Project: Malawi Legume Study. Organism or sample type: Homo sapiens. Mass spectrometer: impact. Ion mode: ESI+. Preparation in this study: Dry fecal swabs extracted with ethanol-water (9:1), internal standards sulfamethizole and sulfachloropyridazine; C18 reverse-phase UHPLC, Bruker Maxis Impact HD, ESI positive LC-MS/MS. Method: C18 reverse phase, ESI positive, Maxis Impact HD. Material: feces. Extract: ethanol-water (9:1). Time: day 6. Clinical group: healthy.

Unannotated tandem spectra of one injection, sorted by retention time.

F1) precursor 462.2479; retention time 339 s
                  n                mass  Relative intensity
                  1            120.9628                  12
                  2            133.0982                   8
                  3            144.0948                   7
                  4            145.9995                   9
                  5            173.1306                   8
                  6            266.0718                   9
                  7            274.0883                   8
                  8            299.2540                  19
                  9            401.2057                  15
                 10            402.2145                   8
                 11            419.2129                  70
                 12            442.3106                   8
                 13            443.3423                   8
                 14            462.2534                 100

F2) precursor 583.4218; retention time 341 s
                  n                mass  Relative intensity
                  1            293.1779                  15
                  2            311.1895                  60
                  3            312.1946                  12
                  4            329.1969                  89
                  5            330.2015                  14
                  6            347.2085                  41
                  7            348.2173                   9
                  8            583.4211                 100

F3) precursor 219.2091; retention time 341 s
                  n                mass  Relative intensity
                  1             82.0741                   8
                  2             85.1025                   6
                  3             95.0841                   7
                  4             97.0994                   5
                  5            121.1067                   7
                  6            123.1139                   5
                  7            146.0740                   6
                  8            149.0093                   6
                  9            149.1296                   9
                 10            174.1096                   6
                 11            195.1286                   9
                 12            203.0578                   8
                 13            217.0705                   9
                 14            219.2078                 100

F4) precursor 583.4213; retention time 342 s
                  n                mass  Relative intensity
                  1            113.9658                  10
                  2            164.9102                  10
                  3            292.8699                   9
                  4            293.1781                  16
                  5            311.1859                  78
                  6            312.1925                  18
                  7            313.1937                  10
                  8            313.2533                  10
                  9            329.2009                 100
                 10            330.1991                  19
                 11            347.2100                  85
                 12            429.7154                   9
                 13            531.7926                   9
                 14            583.4205                  85

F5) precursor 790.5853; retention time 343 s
                  n                mass  Relative intensity
                  1            161.9597                  23
                  2            184.0696                 100
                  3            319.0402                  22
                  4            355.9883                  27
                  5            433.2690                  23
                  6            444.1773                  20
                  7            462.2662                  21
                  8            479.2505                  22
                  9            548.7458                  21
                 10            549.0325                  22
                 11            609.0074                  20
                 12            787.6880                  44
                 13            788.6586                  26
                 14            790.5878                  71

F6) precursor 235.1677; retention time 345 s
                  n                mass  Relative intensity
                  1             85.1033                   7
                  2             95.0892                   6
                  3             98.9875                   6
                  4            116.0000                   5
                  5            121.1037                   6
                  6            133.1012                   6
                  7            170.9872                   5
                  8            171.0811                   7
                  9            179.1013                   8
                 10            188.9891                   5
                 11            210.9207                   6
                 12            216.1428                   6
                 13            219.2179                   9
                 14            235.1660                 100

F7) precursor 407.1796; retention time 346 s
                  n                mass  Relative intensity
                  1            123.1174                  10
                  2            203.0706                   8
                  3            229.0801                   8
                  4            284.1278                   9
                  5            316.9462                   8
                  6            327.1647                  11
                  7            337.2098                   9
                  8            357.2762                   9
                  9            365.3530                  10
                 10            389.2698                   9
                 11            401.1188                   9
                 12            405.1895                  12
                 13            405.2985                  11
                 14            407.1799                 100

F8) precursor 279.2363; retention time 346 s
                  n                mass  Relative intensity
                  1             81.0702                  55
                  2             95.0838                  19
                  3            109.1011                  28
                  4            123.1162                  25
                  5            153.1022                  10
                  6            165.1375                  10
                  7            172.9553                  11
                  8            173.1312                  12
                  9            177.1300                  14
                 10            179.1423                  12
                 11            221.1511                  24
                 12            223.1765                  11
                 13            228.9812                  11
                 14            279.2329                 100

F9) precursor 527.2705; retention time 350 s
                  n                mass  Relative intensity
                  1            142.0275                  13
                  2            142.9371                 100
                  3            154.9411                   8
                  4            160.9438                   8
                  5            221.1609                  10
                  6            267.2667                  10
                  7            341.3038                  24
                  8            354.3007                  11
                  9            421.2559                   9
                 10            477.9643                   7
                 11            481.0939                   8
                 12            510.5672                   7
                 13            521.8928                   9
                 14            527.2686                  14

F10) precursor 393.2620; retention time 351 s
                  n                mass  Relative intensity
                  1            137.0717                  11
                  2            146.0832                   8
                  3            156.0734                  26
                  4            165.0505                   9
                  5            269.0473                   9
                  6            277.2197                  10
                  7            290.2543                  10
                  8            327.1698                  18
                  9            335.2054                  11
                 10            345.1635                  13
                 11            345.1978                  28
                 12            382.7097                   9
                 13            391.1523                  12
                 14            393.2601                 100

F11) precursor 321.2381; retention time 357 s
                  n                mass  Relative intensity
                  1            109.0738                   4
                  2            109.1012                   3
                  3            134.0124                   3
                  4            150.1372                   3
                  5            185.1247                   3
                  6            192.9053                   3
                  7            231.1426                   3
                  8            252.9298                   3
                  9            258.0136                   3
                 10            303.2248                   6
                 11            317.1774                   4
                 12            319.1734                   6
                 13            319.2156                   9
                 14            321.2371                 100

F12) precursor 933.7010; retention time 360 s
                  n                mass  Relative intensity
                  1            243.0886                   5
                  2            261.0967                   6
                  3            319.1925                   7
                  4            337.2032                  48
                  5            338.2065                   9
                  6            339.1996                   5
                  7            343.2178                   7
                  8            355.2134                  96
                  9            356.2161                  19
                 10            369.1938                   4
                 11            373.2249                  13
                 12            635.4532                 100
                 13            636.4588                  32
                 14            637.4584                   8
